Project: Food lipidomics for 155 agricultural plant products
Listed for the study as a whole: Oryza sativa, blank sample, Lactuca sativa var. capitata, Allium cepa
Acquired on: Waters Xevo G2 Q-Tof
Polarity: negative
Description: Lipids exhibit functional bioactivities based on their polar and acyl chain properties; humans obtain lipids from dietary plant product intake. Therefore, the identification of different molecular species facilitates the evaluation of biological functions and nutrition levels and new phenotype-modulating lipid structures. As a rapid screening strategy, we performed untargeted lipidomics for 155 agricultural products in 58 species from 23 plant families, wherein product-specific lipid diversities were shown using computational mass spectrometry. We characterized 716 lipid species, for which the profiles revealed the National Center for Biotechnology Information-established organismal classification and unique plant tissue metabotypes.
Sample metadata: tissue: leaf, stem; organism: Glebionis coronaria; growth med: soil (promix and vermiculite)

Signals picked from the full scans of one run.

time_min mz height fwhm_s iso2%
7.11 158.974 4.6e2 2 -
7.11 669.455 4.2e2 6 -
7.11 1055.767 2.8e2 3 -
7.12 1469.922 2.0e2 2 -
7.12 130.046 1.6e2 1 -
7.12 796.631 5.8e2 2 -
7.12 545.495 4.0e2 2 -
7.12 937.541 2.6e2 3 -
7.12 681.552 1.4e2 4 -
7.12 1443.940 4.5e2 10 -
7.12 696.476 4.2e2 7 -
7.12 697.490 4.0e2 5 -
7.12 698.476 2.1e2 3 -
7.12 1065.787 1.8e2 3 -
7.13 670.458 2.1e2 6 -
7.13 1063.804 4.2e2 3 -
7.13 257.825 3.5e2 2 -
7.13 197.811 3.4e2 3 -
7.13 694.454 2.9e2 5 -
7.13 106.042 2.7e2 1 -
7.13 122.040 1.6e2 2 -
7.14 786.602 2.1e2 2 -
7.14 533.493 1.4e2 4 -
7.14 937.529 4.4e2 4 -
7.14 1469.931 1.9e2 4 -
7.14 324.713 1.8e2 4 -
7.14 1055.797 1.4e2 3 -
7.15 596.583 3.9e2 2 -
7.15 691.439 2.8e2 3 -
7.15 199.805 2.5e2 1 -
7.15 110.045 2.4e2 2 -
7.15 793.433 1.8e2 4 -
7.16 785.610 2.9e2 2 -
7.16 219.850 1.6e2 3 -
7.16 485.289 1.9e2 8 -
7.16 575.543 1.8e2 2 -
7.16 785.596 4.6e2 3 -
7.16 561.528 4.6e2 3 -
7.16 1467.930 1.4e2 3 -
7.16 134.035 1.4e2 5 -
7.17 673.459 3.5e2 2 -
7.18 561.530 5.2e2 4 -
7.18 1064.803 3.2e2 2 -
7.18 697.476 2.6e2 5 -
7.18 320.718 4.0e2 3 -
7.19 197.805 3.1e2 2 -
7.19 794.618 3.1e2 1 -
7.19 1449.969 6.3e2 2 -
7.19 195.812 3.6e2 13 -
7.20 819.594 3.0e2 2 -
7.20 121.040 2.2e2 3 -
7.20 734.474 1.9e2 3 -
7.20 138.020 1.8e2 2 -
7.20 136.052 1.7e2 3 -
7.21 158.974 4.5e2 1 -
7.21 187.940 4.3e2 2 -
7.21 195.809 3.1e2 2 -
7.21 870.617 2.2e2 2 -
7.21 199.808 1.9e2 3 -
7.21 100.933 6.5e2 4 -
7.21 197.809 4.0e2 4 -
7.21 938.552 2.1e2 2 -
7.22 322.715 2.6e2 3 -
7.22 1545.932 1.9e2 2 -
7.22 130.040 1.7e2 5 -
7.22 939.537 1.7e2 3 -
7.22 1470.924 2.8e2 2 -
7.23 818.591 6.6e2 4 -
7.23 820.603 1.7e2 1 -
7.23 144.880 3.6e2 3 -
7.23 802.568 2.3e2 4 -
7.23 187.944 2.0e2 2 -
7.24 195.812 3.4e2 1 -
7.24 937.545 4.4e2 8 -
7.24 137.036 2.9e2 2 -
7.24 691.438 2.1e2 1 -
7.24 697.485 5.4e2 2 -
7.25 694.473 4.3e2 3 -
7.25 951.516 2.8e2 2 -
7.25 673.480 2.4e2 3 -
7.25 123.054 2.1e2 1 -
7.25 137.009 2.0e2 3 -
7.25 938.536 3.2e2 6 -
7.26 561.528 4.1e2 2 -
7.26 187.941 2.3e2 2 -
7.26 134.035 1.7e2 3 -
7.26 791.431 2.2e2 2 -
7.26 139.007 1.9e2 2 -
7.26 694.462 2.0e2 3 -
7.27 696.470 3.3e2 6 -
7.28 144.879 3.8e2 1 -
7.28 152.052 1.7e2 1 -
7.28 545.480 1.4e2 2 -
7.28 124.052 3.0e2 2 -
7.28 142.882 2.2e2 6 -
7.29 158.975 5.9e2 2 -
7.29 197.805 1.6e2 1 -
7.29 123.061 1.5e2 3 -
7.29 1443.937 2.3e2 2 -
7.30 669.455 4.8e2 5 -
7.30 793.441 3.3e2 2 -
7.30 769.436 2.6e2 3 -
7.30 219.849 3.2e2 1 -
7.30 587.550 3.1e2 2 -
7.30 833.528 1.8e2 3 -
7.31 144.879 2.5e2 2 -
7.31 533.530 2.3e2 3 -
7.31 1446.963 6.3e2 3 -
7.31 672.471 6.3e2 8 -
7.31 691.445 2.0e2 2 -
7.31 1066.884 2.2e2 2 -
7.31 670.454 2.1e2 1 -
7.32 871.627 1.9e2 2 -
7.33 696.464 5.3e2 4 -
7.33 769.425 1.8e2 2 -
7.33 197.811 3.9e2 1 -
7.33 485.283 2.4e2 4 -
7.34 691.431 4.4e2 2 -
7.34 634.622 1.6e2 2 -
7.34 195.813 3.3e2 2 -
7.34 870.626 1.8e2 3 -
7.35 123.057 4.4e2 1 -
7.35 1446.937 3.9e2 2 -
7.35 1469.942 2.1e2 2 -
7.35 322.711 2.0e2 3 -
7.35 158.975 5.6e2 2 -
7.35 1449.971 5.3e2 1 -
7.35 197.805 4.3e2 3 -
7.35 134.036 1.7e2 4 -
7.36 142.885 2.4e2 6 -
7.36 756.441 1.6e2 4 -
7.36 127.051 1.6e2 3 -
7.37 1450.995 3.1e2 4 -
7.37 672.478 3.7e2 3 -
7.37 100.935 3.6e2 4 -
7.37 1443.935 3.1e2 3 -
7.38 322.717 2.3e2 2 -
7.38 673.473 2.0e2 2 -
7.38 802.562 1.8e2 4 -
7.38 833.511 1.6e2 2 -
7.39 939.548 2.3e2 2 -
7.39 1066.852 1.6e2 5 -
7.39 758.473 2.6e2 3 -
7.40 1444.940 2.4e2 5 -
7.40 112.999 3.3e2 1 -
7.40 1469.922 3.1e2 2 -
7.40 793.422 2.4e2 2 -
7.40 106.042 2.3e2 3 -
7.41 938.538 3.2e2 3 -
7.42 1065.842 3.6e2 3 -
7.42 110.036 1.5e2 2 -
7.42 545.497 2.7e2 5 -
7.42 761.456 1.8e2 4 -
7.43 1447.941 5.2e2 2 -
7.43 1448.976 5.0e2 4 -
7.43 696.472 5.6e2 4 -
7.43 137.034 2.0e2 3 -
7.43 157.933 1.6e2 1 -
7.44 691.430 1.8e2 3 -
7.44 148.053 1.5e2 2 -
7.44 937.537 4.8e2 3 -
7.44 1445.944 4.1e2 8 -
7.44 941.749 3.0e2 3 -
7.44 562.525 2.2e2 1 -
7.44 123.057 2.0e2 1 -
7.45 197.809 3.3e2 7 -
7.45 1468.934 2.0e2 2 -
7.45 697.483 6.3e2 1 -
7.45 793.453 1.9e2 1 -
7.46 1444.938 2.0e2 3 -
7.46 722.978 1.5e2 2 -
7.46 100.934 5.7e2 4 -
7.46 669.456 5.5e2 2 -
7.46 628.582 4.0e2 2 -
7.46 769.427 2.2e2 2 -
7.46 953.521 1.4e2 5 -
7.47 791.426 3.0e2 3 -
7.47 144.883 2.8e2 5 -
7.47 696.482 4.2e2 2 -
7.48 1447.955 6.4e2 1 -
7.48 605.603 2.0e2 2 -
7.48 224.901 1.6e2 4 -
7.48 937.525 3.9e2 3 -
7.48 134.036 2.9e2 1 -
7.48 142.881 2.7e2 3 -
7.48 955.761 1.7e2 3 -
7.49 137.011 1.8e2 2 -
7.49 157.934 1.6e2 2 -
7.49 673.473 2.2e2 3 -
7.49 673.484 2.0e2 3 -
7.51 137.034 1.8e2 2 -
7.51 231.930 1.8e2 3 -
7.51 255.825 1.5e2 2 -
7.51 1423.962 1.4e2 2 -
7.51 1447.975 5.2e2 2 -
7.52 158.976 6.1e2 5 -
7.52 696.464 4.7e2 1 -
7.53 943.766 4.4e2 2 -
7.53 187.943 1.8e2 3 -
7.53 756.450 1.8e2 2 -
7.53 159.973 1.4e2 1 -
7.53 1384.914 1.4e2 4 -
7.53 758.473 3.6e2 2 -
7.53 734.460 1.9e2 2 -
7.53 970.778 1.7e2 4 -
7.53 1449.974 4.6e2 3 -
7.53 960.743 1.6e2 2 -
7.54 628.570 2.3e2 2 -
7.54 734.475 1.8e2 2 -
7.54 870.635 2.1e2 2 -
7.54 124.050 1.6e2 6 -
7.55 669.447 6.1e2 4 -
7.55 969.786 3.4e2 3 -
7.55 142.881 2.0e2 2 -
7.55 673.490 1.9e2 2 -
7.55 545.484 2.1e2 3 -
7.56 933.730 2.2e2 2 -
7.56 791.404 1.4e2 2 -
7.56 1090.879 3.4e2 3 -
7.56 952.525 2.1e2 7 -
7.56 142.886 1.8e2 1 -
7.56 1089.857 5.6e2 4 -
7.56 603.570 3.5e2 3 -
7.56 699.493 2.1e2 4 -
7.56 951.493 1.9e2 2 -
7.57 1447.962 5.5e2 6 -
7.57 672.462 6.2e2 3 -
7.57 106.042 4.4e2 1 -
7.57 134.038 2.0e2 3 -
7.57 1444.954 1.6e2 3 -
7.58 938.560 1.7e2 2 -
7.58 130.044 1.4e2 5 -
7.58 1445.957 6.2e2 6 -
7.58 195.812 3.6e2 3 -
7.58 944.775 2.9e2 1 -
7.58 1115.895 1.8e2 2 -
7.58 1467.904 1.8e2 2 -
7.58 739.455 2.3e2 2 -
7.58 199.808 2.1e2 1 -
7.59 1450.988 3.5e2 3 -
7.59 673.472 3.0e2 3 -
7.59 724.995 1.7e2 2 -
7.60 951.514 3.8e2 2 -
7.60 723.478 3.8e2 4 -
7.60 148.052 2.3e2 3 -
7.61 699.484 2.4e2 2 -
7.61 123.054 1.8e2 2 -
7.61 142.885 1.8e2 2 -
7.61 938.537 2.7e2 2 -
7.61 939.557 1.8e2 2 -
7.61 1425.978 1.6e2 3 -
7.61 195.807 4.2e2 3 -
7.61 802.563 2.5e2 2 -
7.61 758.463 2.2e2 2 -
7.61 137.038 1.9e2 2 -
7.62 1449.978 3.2e2 3 -
7.62 723.980 2.4e2 2 -
7.63 937.555 1.7e2 2 -
7.63 722.476 1.7e2 3 -
7.63 694.456 4.6e2 8 -
7.64 158.973 3.3e2 3 -
7.64 939.566 6.5e2 2 -
7.64 1447.976 3.2e2 5 -
7.64 144.878 2.9e2 2 -
7.64 969.769 2.2e2 2 -
7.65 195.813 4.0e2 5 -
7.65 698.482 1.5e2 2 -
7.65 1451.988 2.1e2 2 -
7.66 134.037 2.6e2 2 -
7.66 870.611 1.5e2 3 -
7.66 139.009 1.6e2 2 -
7.66 255.818 1.6e2 2 -
7.67 951.506 4.2e2 2 -
7.67 758.483 1.7e2 2 -
7.67 1115.870 1.5e2 3 -
7.67 624.619 3.8e2 3 -
7.67 625.610 3.0e2 2 -
7.67 160.843 1.5e2 2 -
7.68 937.529 2.8e2 2 -
7.68 199.803 5.6e2 1 -
7.68 1445.905 4.5e2 2 -
7.69 697.481 4.2e2 4 -
7.69 142.878 3.5e2 2 -
7.69 952.516 2.6e2 4 -
7.70 144.886 3.8e2 2 -
7.70 221.841 3.6e2 1 -
7.70 1448.959 2.6e2 2 -
7.71 696.471 6.6e2 3 -
7.71 324.716 2.6e2 1 -
7.71 136.051 2.0e2 1 -
7.72 322.716 3.0e2 2 -
7.72 123.056 2.0e2 2 -
7.72 672.476 5.6e2 1 -
7.72 182.838 1.8e2 2 -
7.72 699.481 1.4e2 2 -
7.73 969.773 4.3e2 3 -
7.73 1445.946 1.5e2 1 -
7.73 937.531 5.0e2 2 -
7.73 769.419 1.8e2 4 -
7.74 947.752 2.2e2 2 -
7.74 320.713 1.8e2 3 -
7.75 148.053 2.0e2 2 -
7.75 158.978 4.9e2 3 -
7.75 624.601 3.8e2 3 -
7.75 255.822 1.4e2 2 -
7.76 669.452 5.4e2 6 -
7.76 938.543 2.0e2 1 -
7.76 697.484 3.2e2 2 -
7.76 124.050 1.6e2 3 -
7.77 100.932 5.3e2 2 -
7.77 127.049 2.2e2 3 -
7.77 134.035 1.9e2 2 -
7.77 791.409 1.7e2 2 -
7.77 937.538 3.4e2 1 -
7.78 195.815 3.1e2 1 -
7.78 1446.980 1.8e2 2 -
7.78 802.576 1.6e2 2 -
7.78 661.649 1.6e2 2 -
7.78 144.880 3.2e2 11 -
7.78 561.562 2.8e2 3 -
7.78 322.717 1.9e2 3 -
7.78 123.054 1.8e2 1 -
7.79 219.846 3.1e2 1 -
7.79 673.481 2.4e2 3 -
7.79 791.428 2.2e2 5 -
7.79 938.522 4.5e2 1 -
7.79 197.807 3.2e2 1 -
7.80 136.046 2.9e2 3 -
7.80 698.498 2.8e2 3 -
7.80 1449.983 2.2e2 3 -
7.81 123.060 1.6e2 2 -
7.81 231.934 1.7e2 3 -
7.81 691.432 2.6e2 3 -
7.81 1448.981 2.6e2 4 -
7.81 769.456 2.2e2 3 -
7.82 545.489 3.4e2 3 -
7.82 951.526 2.2e2 5 -
7.83 696.477 5.0e2 5 -
7.83 137.008 3.6e2 2 -
7.84 180.839 5.2e2 6 -
7.84 938.549 3.1e2 3 -
7.86 150.069 2.3e2 4 -
7.86 110.039 2.2e2 2 -
7.86 969.777 3.7e2 5 -
7.87 672.469 5.5e2 8 -
7.87 697.489 5.2e2 7 -
7.87 670.456 3.3e2 2 -
7.87 1445.940 2.1e2 2 -
7.88 669.460 3.9e2 4 -
7.88 195.812 4.3e2 1 -
7.89 162.839 1.4e2 2 -
7.89 109.041 6.6e2 7 -
7.89 669.453 2.7e2 1 -
7.89 655.594 2.7e2 2 -
7.89 124.056 2.5e2 1 -
7.89 734.459 1.6e2 3 -
7.90 696.472 4.4e2 2 -
7.90 939.546 1.9e2 2 -
7.90 180.843 5.4e2 5 -
7.90 221.844 1.5e2 2 -
7.91 694.464 2.6e2 2 -
7.91 1118.893 1.5e2 2 -
7.91 197.808 4.5e2 2 -
7.91 144.883 3.2e2 2 -
7.91 937.525 1.9e2 3 -
7.91 751.618 1.6e2 2 -
7.91 655.611 4.0e2 2 -
7.91 139.005 2.8e2 2 -
7.91 691.429 2.7e2 2 -
7.92 320.717 2.4e2 2 -
7.92 123.054 2.1e2 2 -
7.92 106.042 2.5e2 1 -
7.93 158.979 5.3e2 6 -
7.93 195.812 4.1e2 4 -
7.93 673.472 4.1e2 2 -
7.93 1118.879 3.2e2 2 -
7.93 1443.920 1.9e2 1 -
7.93 656.609 2.2e2 2 -
7.94 100.931 4.6e2 2 -
7.94 1117.894 4.0e2 3 -
7.94 698.486 1.6e2 2 -
7.94 669.456 4.5e2 2 -
7.94 134.037 1.7e2 2 -
7.94 216.908 1.4e2 3 -
7.95 545.502 2.2e2 1 -
7.95 842.577 1.7e2 2 -
7.95 1445.945 1.4e2 2 -
7.95 951.515 2.7e2 2 -
7.96 802.572 1.8e2 1 -
7.96 629.583 3.4e2 1 -
7.96 961.769 2.1e2 2 -
7.96 123.058 2.1e2 5 -
7.97 142.884 1.4e2 1 -
7.97 324.707 2.2e2 3 -
7.97 322.710 2.0e2 1 -
7.97 630.596 2.0e2 2 -
7.98 631.594 1.9e2 2 -
7.98 963.769 2.1e2 4 -
7.98 485.286 1.8e2 5 -
7.99 136.055 3.0e2 2 -
